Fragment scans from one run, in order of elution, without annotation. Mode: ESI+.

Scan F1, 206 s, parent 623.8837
strong (>30%): 156.077 622.027 623.885
medium (5-30%): 129.105 200.139 201.126 215.140 358.154 373.201 441.203 472.278 496.359 537.198 615.375 621.286 621.322 622.297 622.344

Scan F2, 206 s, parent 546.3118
strong (>30%): 145.100 173.092 201.124 215.140 302.134
medium (5-30%): 102.059 120.083 129.105 132.104 174.092 197.127 226.120 227.110 229.119 243.140 301.110 331.125 387.223

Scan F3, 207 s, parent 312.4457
strong (>30%): 110.074 156.078 157.111 225.170 242.197 270.191
medium (5-30%): 84.085 86.102 102.059 112.091 120.083 129.105 155.083 183.151 197.131 200.140 231.124 284.119

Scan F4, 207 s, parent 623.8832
strong (>30%): 622.028 623.883
medium (5-30%): 156.077 187.109 215.139 229.150 233.160 249.132 297.106 342.201 359.180 493.194 496.367 504.246 603.274 621.289 621.330 622.324

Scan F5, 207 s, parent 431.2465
strong (>30%): 110.075 120.083 129.104
medium (5-30%): 86.101 102.057 132.082 143.119 173.131 183.114 187.088 187.119 191.123 201.120 207.120 215.135 244.133 264.133 269.120

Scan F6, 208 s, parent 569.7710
strong (>30%): 201.124 215.141 229.156
medium (5-30%): 129.104 173.130 182.087 202.128 229.118 245.079 279.134 302.109 343.194 371.188 406.210 431.133 487.264 508.765 569.771

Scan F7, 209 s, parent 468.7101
strong (>30%): 136.078 389.731
medium (5-30%): 119.054 120.085 129.106 159.092 170.064 183.150 233.128 240.132 246.131 260.195 275.148 317.191 338.145 390.226 398.720 439.267

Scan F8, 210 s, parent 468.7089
strong (>30%): 136.078 159.092 246.133 317.189 389.726 439.264
medium (5-30%): 124.090 129.104 137.081 169.099 170.060 183.150 240.137 260.195 281.121 394.212 398.720 451.226

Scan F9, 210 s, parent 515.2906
strong (>30%): 110.076 129.104 187.149 201.124 215.141 243.131 515.295
medium (5-30%): 136.076 157.099 171.117 185.093 214.116 229.153 231.097 240.095 244.096 272.163 486.271

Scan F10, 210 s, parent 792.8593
strong (>30%): 792.856
medium (5-30%): 147.078 386.169 404.178 515.235 517.204 580.284 620.279 622.304 678.302 680.275 681.277 698.281 699.281 789.418 790.314 790.386 790.442

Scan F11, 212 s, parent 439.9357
strong (>30%): 129.103 183.150 215.140 227.112 229.156
medium (5-30%): 86.100 110.076 136.078 155.085 183.115 187.144 199.182 201.122 211.142 231.123 383.279 384.274 432.240

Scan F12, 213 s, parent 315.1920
strong (>30%): 120.083 132.084 144.083 159.092 170.059 185.105 188.070 254.160 259.155
medium (5-30%): 116.073 129.103 142.072 146.061 194.135 209.139 237.134 263.142 301.150

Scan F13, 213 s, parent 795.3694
strong (>30%): 169.099 300.137 384.188 463.197 471.253 515.222 580.279 581.279 795.374
medium (5-30%): 226.122 229.121 412.189 435.207 464.200 483.219 497.221 587.382 678.283

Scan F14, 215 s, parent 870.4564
strong (>30%): 398.166 628.329 629.332 739.353 870.456
medium (5-30%): 213.090 229.152 287.136 484.229 497.230 498.243 611.307 622.284 640.292 641.293 722.343 740.362 852.441

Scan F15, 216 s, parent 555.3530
strong (>30%): 555.354
medium (5-30%): 147.116 218.151 297.157 496.361
weak (<5%): 84.085 86.100 129.104 130.090 201.124 228.136 258.144 259.145 284.125 325.147 331.235 422.248 546.841

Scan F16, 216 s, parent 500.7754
strong (>30%): 159.095 173.130 201.126 215.140 486.254
medium (5-30%): 116.073 120.084 129.104 132.102 174.133 187.143 197.129 229.153 263.135 298.154 315.186 325.185 357.203

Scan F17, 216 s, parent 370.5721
strong (>30%): 225.172 242.198 270.194 284.122 355.280
medium (5-30%): 86.100 120.084 129.104 130.090 147.113 155.084 157.108 157.133 183.154 218.153 235.117 269.211 356.286

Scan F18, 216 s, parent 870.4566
strong (>30%): 398.165 628.330 640.293 739.357 870.458
medium (5-30%): 186.087 213.089 399.171 480.218 497.231 622.274 629.334 630.338 641.291 721.342 740.362 852.440 853.433

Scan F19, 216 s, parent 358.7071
strong (>30%): 173.129 237.136 254.160
medium (5-30%): 113.075 120.082 128.109 157.110 174.133 185.105 186.079 193.146 194.128 195.117 201.130 212.137 263.136 305.160 332.176

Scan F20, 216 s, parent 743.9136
strong (>30%): 743.914
medium (5-30%): 229.128 258.106 357.195 413.235 428.165 471.260 483.220 499.286 613.313 740.326 740.422 740.827 741.312 741.413 741.831
weak (<5%): 415.190 661.835

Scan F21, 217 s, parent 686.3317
strong (>30%): 202.082 229.155 285.118 303.131 386.163 440.216 679.860 680.349 680.860 686.332
medium (5-30%): 145.063 368.158 459.223 535.216 620.830 665.654 673.988 683.341

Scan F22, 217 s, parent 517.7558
strong (>30%): 120.084 188.070 205.097 359.163
medium (5-30%): 86.101 129.103 143.122 183.147 201.125 235.120 259.109 263.138 270.115 355.156 363.183 401.205 492.218 509.249

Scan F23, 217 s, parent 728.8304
strong (>30%): 492.222 535.219 698.280 728.831
medium (5-30%): 215.140 285.120 368.156 386.169 415.249 459.224 499.197 517.208 662.255 680.265 699.282 720.319 726.356 726.828

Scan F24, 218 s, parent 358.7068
strong (>30%): 173.130 185.105 237.135 254.162
medium (5-30%): 86.100 110.074 113.075 116.073 120.085 128.110 140.081 174.133 194.130 195.115 209.142 259.155 260.157 263.136

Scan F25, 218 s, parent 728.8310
strong (>30%): 415.251 517.208 726.337 726.839 728.825
medium (5-30%): 185.166 201.123 215.138 368.155 386.169 469.197 492.223 518.214 535.223 615.341 623.306 698.282 725.377

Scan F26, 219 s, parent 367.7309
strong (>30%): 157.135 235.119
medium (5-30%): 86.101 110.074 162.105 166.063 181.108 207.124 209.103 236.121 306.155 307.156 322.189
weak (<5%): 120.083 185.128 237.099 304.176 350.181

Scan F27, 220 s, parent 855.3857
strong (>30%): 855.382
medium (5-30%): 239.103 240.106 350.135 368.145 369.148 531.206 532.215 736.337 736.836 741.340 742.354 743.335 764.844 765.351 852.407 853.439 853.509

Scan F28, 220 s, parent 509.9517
strong (>30%): 120.083 129.105 201.123 203.101 231.058 279.169
medium (5-30%): 121.086 168.070 186.132 215.137 226.121 229.156 230.075 231.098 244.126 277.114 471.259 509.956

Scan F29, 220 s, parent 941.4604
strong (>30%): 741.343 742.349 941.458
medium (5-30%): 211.144 293.112 298.174 374.209 375.219 503.248 504.245 531.212 556.310 560.266 574.321 703.363 704.364 743.348
weak (<5%): 532.215

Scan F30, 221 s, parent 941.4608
strong (>30%): 741.345 742.349 941.465
medium (5-30%): 183.149 211.144 293.115 374.210 411.261 503.251 531.207 556.312 560.275 574.326 685.353 703.358 743.346 760.385
weak (<5%): 761.389

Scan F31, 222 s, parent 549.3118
strong (>30%): 129.106 132.102 136.078 182.085 203.139 229.122 244.131 245.192 285.157 297.190 341.182 369.174 438.233 448.244 509.303 527.319 547.305 549.311

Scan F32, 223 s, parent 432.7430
strong (>30%): 120.082 129.105 157.065 166.086 173.127 175.072 203.065 205.099 242.186 260.088 341.252 393.248
medium (5-30%): 102.059 201.131 212.104 229.158 273.138 274.118

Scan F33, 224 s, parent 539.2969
strong (>30%): 86.101 102.058 110.074 132.104 169.137 197.128 201.124 215.137 216.099 244.092 245.188 263.138 277.116 331.170 441.306 467.250 493.201 496.253

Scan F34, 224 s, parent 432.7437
strong (>30%): 120.086 129.105 157.062 157.098 159.096 175.073 201.123 203.068 242.188 260.087 263.138 295.142 393.250
medium (5-30%): 173.131 256.164 265.160 274.118 313.152

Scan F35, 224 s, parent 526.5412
strong (>30%): 86.099 116.074 120.082 143.087 159.090 161.093 170.062 172.076 189.086 201.125 229.154 240.134 249.099 260.196 273.139 285.152
medium (5-30%): 243.133 369.185

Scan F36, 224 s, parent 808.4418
strong (>30%): 808.442
weak (<5%): 215.136 439.232 441.308 517.693 528.305 554.277 571.189 657.651 742.888 743.926 785.361 805.057 805.351 805.959 806.387 806.421 806.475

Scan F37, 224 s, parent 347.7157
strong (>30%): 110.074 120.084 223.155 251.151 344.171
medium (5-30%): 86.101 129.106 132.103 136.079 160.096 178.131 186.058 197.132 198.089 261.197 297.797 302.164 317.157

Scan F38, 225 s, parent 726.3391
strong (>30%): 726.338
medium (5-30%): 129.105 244.129 294.179
weak (<5%): 130.106 226.119 227.065 240.134 355.161 373.173 423.227 517.200 535.215 680.275 698.279 717.335 717.832 724.357

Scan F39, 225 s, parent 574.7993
strong (>30%): 166.088 406.235 502.772 503.272
medium (5-30%): 86.101 117.070 120.083 185.093 279.168 363.690 406.738 420.234 421.722 427.206 478.262 492.259 503.775 574.798

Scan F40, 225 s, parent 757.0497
strong (>30%): 185.165 213.160 757.048
medium (5-30%): 186.171 187.109 300.188 516.278 679.861 685.997 686.668 717.368 750.714 751.049 751.379 751.717 754.415 755.069 755.380

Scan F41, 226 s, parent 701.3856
strong (>30%): 701.377
medium (5-30%): 120.082 130.067 159.091 215.144 229.151 271.144 457.271 490.264 557.359 697.674 697.714 697.989 698.321 698.411 698.495 698.650 699.365

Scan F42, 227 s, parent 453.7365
strong (>30%): 120.083 173.130 184.075 185.056 201.122 202.082 230.078 271.179 281.110 298.144 304.161 343.159 386.167 417.246 451.232
medium (5-30%): 157.063 229.155 254.162

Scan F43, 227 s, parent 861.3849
strong (>30%): 861.382
medium (5-30%): 366.133 573.233 732.419 857.402 857.923 859.451
weak (<5%): 248.085 264.141 372.140 399.219 431.184 445.231 521.201 678.395 714.841 812.849 859.859

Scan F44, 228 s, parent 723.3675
strong (>30%): 185.166 213.160 723.367
medium (5-30%): 186.170 201.120 229.155 300.191 316.112 429.197 629.334 646.642 652.317 690.012 690.345 711.362 717.027 717.360 717.693

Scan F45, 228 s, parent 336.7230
strong (>30%): 214.129 299.218 327.210
medium (5-30%): 86.100 157.111 169.109 186.137 187.147 188.073 197.104 215.141 233.150 282.194 300.217 309.203 310.188 326.228 328.213

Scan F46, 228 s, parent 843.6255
strong (>30%): 843.626
medium (5-30%): 572.241 841.444 841.511
weak (<5%): 313.152 356.216 387.209 451.264 456.259 486.214 503.584 557.734 574.274 614.301 729.656 736.757 787.415 831.118

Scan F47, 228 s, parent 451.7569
strong (>30%): 173.130
medium (5-30%): 86.099 120.083 132.103 174.133 201.122 254.161 279.160 293.156 302.169 342.694 351.697 352.199 384.202 401.229 402.233 417.241 449.238

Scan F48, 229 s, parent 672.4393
strong (>30%): 672.438
medium (5-30%): 112.089 120.085 130.067 159.091 170.058 183.151 211.143 251.119 258.108 318.177 355.162 415.232 416.234 542.334 559.357 655.415 656.288

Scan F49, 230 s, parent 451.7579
strong (>30%): 173.129
medium (5-30%): 86.100 120.085 132.103 167.122 174.132 201.122 212.144 229.156 237.133 254.162 279.164 302.168 351.703 352.705 373.234 401.227 449.237

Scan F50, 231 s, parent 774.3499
strong (>30%): 388.097 473.190 501.184 572.215
medium (5-30%): 86.101 143.082 158.047 215.136 227.102 231.063 273.073 326.171 502.189 503.184 573.224 643.261 771.493 772.502

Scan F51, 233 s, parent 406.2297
strong (>30%): 86.101 127.088 132.104 155.083 169.133 252.134 323.207
medium (5-30%): 102.058 156.084 195.147 197.129 215.138 245.186 284.160 294.181 336.115 351.201 353.148

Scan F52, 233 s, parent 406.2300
strong (>30%): 127.089 132.104 155.082 169.136 197.129 252.134 284.157
medium (5-30%): 86.101 136.078 195.110 217.079 245.187 294.181 323.204 336.117 351.202 363.196 381.219

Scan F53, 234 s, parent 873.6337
strong (>30%): 871.883 872.130
medium (5-30%): 873.627
weak (<5%): 871.490

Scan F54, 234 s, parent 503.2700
strong (>30%): 120.084 201.125 230.074 329.143 397.208
medium (5-30%): 86.100 121.086 186.126 197.092 202.127 214.121 229.116 279.166 312.120 343.163 379.200 417.241 451.225

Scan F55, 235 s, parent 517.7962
strong (>30%): 120.084 173.129 201.086 201.124
medium (5-30%): 102.058 129.105 155.082 213.127 215.136 219.101 277.121 279.170 300.193 334.137 341.217 469.320 481.302 499.323

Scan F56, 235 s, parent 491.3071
strong (>30%): 86.101 203.139 284.124 468.365
medium (5-30%): 102.058 120.083 155.080 243.134 256.128 263.139 279.172 327.209 351.205 383.282 390.237 397.204 469.371 486.259

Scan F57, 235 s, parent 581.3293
strong (>30%): 581.330
medium (5-30%): 129.103 186.122 187.144 201.125 226.120 229.156 233.152 300.159 436.306 497.946 515.222 517.339 528.630 543.631 548.772 556.784 579.757

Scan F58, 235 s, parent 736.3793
strong (>30%): 472.273 640.322 640.827 698.864 699.360 699.866 736.378
medium (5-30%): 175.107 415.256 562.314 583.782 584.291 593.291 619.344 641.318 649.356 649.824 733.431

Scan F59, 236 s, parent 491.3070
strong (>30%): 86.102 102.059 120.082 155.083 201.123 203.138 284.124 383.276 468.367
medium (5-30%): 229.118 243.131 256.132 263.138 285.128 369.207 397.208 469.365 486.255

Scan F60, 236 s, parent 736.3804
strong (>30%): 415.256 472.281 583.781 640.324 640.821 649.328 649.828 733.430 734.703 736.379
medium (5-30%): 175.110 280.168 430.159 592.784 641.326 698.854 699.357 732.418

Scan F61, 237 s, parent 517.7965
strong (>30%): 102.058 120.084 173.131 201.092 201.123 240.099
medium (5-30%): 86.102 215.139 229.116 241.084 277.115 279.168 295.175 300.195 341.214 498.493 499.321 500.328

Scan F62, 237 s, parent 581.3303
strong (>30%): 581.327
medium (5-30%): 120.083 129.105 159.090 175.092 215.141 229.153 300.152 436.803 515.225 516.207 523.217 547.764 548.276 549.277 556.784 575.673 579.753

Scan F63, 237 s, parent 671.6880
strong (>30%): 159.094 263.139
medium (5-30%): 120.083 136.077 166.085 191.118 226.115 251.125 264.145 458.275 509.210 613.344 655.097 668.502 669.308 669.494 669.706 669.885

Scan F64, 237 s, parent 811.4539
strong (>30%): 811.455
medium (5-30%): 155.083 229.152 244.095 244.136 252.138 323.207 351.208 357.176 367.175 414.231 438.242 549.266 652.361 680.353 681.363 809.419 809.454

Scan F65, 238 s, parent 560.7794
strong (>30%): 132.103 166.087 223.109 251.102 287.135 380.144 398.167 493.233
medium (5-30%): 86.101 201.123 217.133 231.169 245.129 316.147 316.180 332.162 399.163 497.230

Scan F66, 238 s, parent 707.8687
strong (>30%): 415.255 416.259 583.780 592.788 640.325 640.824 705.365 707.868
medium (5-30%): 231.168 263.139 430.156 477.236 549.282 562.329 570.283 584.286 635.321 641.338

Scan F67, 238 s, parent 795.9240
strong (>30%): 229.153 263.139 264.143 585.304 795.921
medium (5-30%): 215.143 230.155 243.095 323.185 472.266 503.779 559.241 580.246 586.318 644.304 679.330 793.945 794.413

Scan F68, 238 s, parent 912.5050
strong (>30%): 912.501
medium (5-30%): 404.183 424.258 452.246 668.323 699.839 754.445 755.439 772.729 781.416 793.489 843.367 844.882 861.434 863.708 908.932 909.943 910.520

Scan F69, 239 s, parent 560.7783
strong (>30%): 223.109 251.104 287.134 380.145 381.149 398.167
medium (5-30%): 132.105 136.079 213.090 224.110 231.171 252.106 270.110 301.113 370.171 399.167 493.225 497.233

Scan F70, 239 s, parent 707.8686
strong (>30%): 415.255 583.778 640.321 640.829 649.325 707.868
medium (5-30%): 231.170 280.162 416.258 430.161 500.742 549.274 562.329 584.280 592.786 593.289 635.836 649.838

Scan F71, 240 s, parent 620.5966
strong (>30%): 215.142 230.113
medium (5-30%): 199.106 201.121 213.092 229.156 230.159 243.132 261.147 330.207 358.157 419.198 457.226 558.319 571.771 581.339 610.112 618.295

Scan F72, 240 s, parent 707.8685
strong (>30%): 415.254 640.325 707.866
medium (5-30%): 86.101 231.171 280.166 298.177 416.257 500.746 562.325 583.780 584.282 592.783 635.330 640.827 641.327 649.328 649.831

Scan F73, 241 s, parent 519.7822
strong (>30%): 120.084 132.103 215.140 235.119 279.169 293.114 398.170 431.239
medium (5-30%): 86.101 136.075 197.128 213.088 243.135 245.184 287.140 388.139 399.257 519.784

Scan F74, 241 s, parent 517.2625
strong (>30%): 120.084 132.104 215.140 235.117 279.168 287.135 293.115 398.176
medium (5-30%): 86.101 197.132 201.122 231.169 245.181 265.118 301.120 399.258 440.237 477.243

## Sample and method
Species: Homo sapiens
Acquired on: maXis
Sample: material: sputum; clinical group: cystic fibrosis; method: Bruker maXis Impact II, C18 reversed-phase LC-MS/MS; extract: ethyl acetate and methanol
Title: Longitudinal CF Sputum Samples
